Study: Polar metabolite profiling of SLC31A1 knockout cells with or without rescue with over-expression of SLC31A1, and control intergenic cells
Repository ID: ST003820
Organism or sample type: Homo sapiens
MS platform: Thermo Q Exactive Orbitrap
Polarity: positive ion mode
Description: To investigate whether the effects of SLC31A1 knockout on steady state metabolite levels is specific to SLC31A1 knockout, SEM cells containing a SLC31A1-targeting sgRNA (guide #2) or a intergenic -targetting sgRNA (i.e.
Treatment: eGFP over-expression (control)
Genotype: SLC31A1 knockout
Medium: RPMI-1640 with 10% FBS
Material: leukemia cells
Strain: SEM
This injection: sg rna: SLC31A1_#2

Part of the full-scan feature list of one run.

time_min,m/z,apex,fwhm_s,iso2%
6.99,189.087,4.8e6,10,-
6.99,171.076,4.6e6,8,-
6.99,148.097,4.6e6,18,-
6.99,130.086,3.3e6,18,-
6.99,227.064,3.3e6,8,-
6.99,199.071,3.2e6,8,-
6.99,187.071,2.8e6,8,-
7.01,143.045,4.1e7,8,-
7.01,166.061,2.2e7,8,1
7.01,157.061,1.8e7,10,-
7.01,191.102,1.3e7,8,-
7.01,139.050,1.2e7,10,-
7.01,190.107,6.2e6,14,12
7.01,194.048,5.3e6,14,4
7.04,104.071,7.0e6,54,-
7.07,88.076,7.3e6,6,-
7.09,170.092,4.9e7,13,-
7.09,72.081,1.3e7,8,-
7.09,124.087,7.2e6,16,-
7.12,118.086,9.5e7,13,-
7.12,124.100,4.4e7,11,-
7.12,77.091,1.0e7,11,-
7.15,88.076,1.0e7,8,-
7.15,187.108,3.0e6,16,-
7.17,230.186,5.5e6,21,-
7.20,120.065,5.5e6,16,-
7.25,116.065,7.0e6,11,-
7.28,156.102,4.5e6,19,8
7.30,70.065,2.8e7,6,-
7.30,116.067,1.1e7,6,-
7.30,116.075,1.1e7,19,-
7.30,173.056,5.6e6,30,-
7.30,116.103,3.4e6,8,-
7.33,116.038,3.8e6,19,-
7.33,155.045,3.4e6,13,-
7.33,157.097,3.0e6,24,-
7.36,117.074,8.5e7,13,1
7.38,116.071,1.5e9,13,-
7.41,122.084,1.1e8,14,-
7.41,70.065,3.0e7,14,-
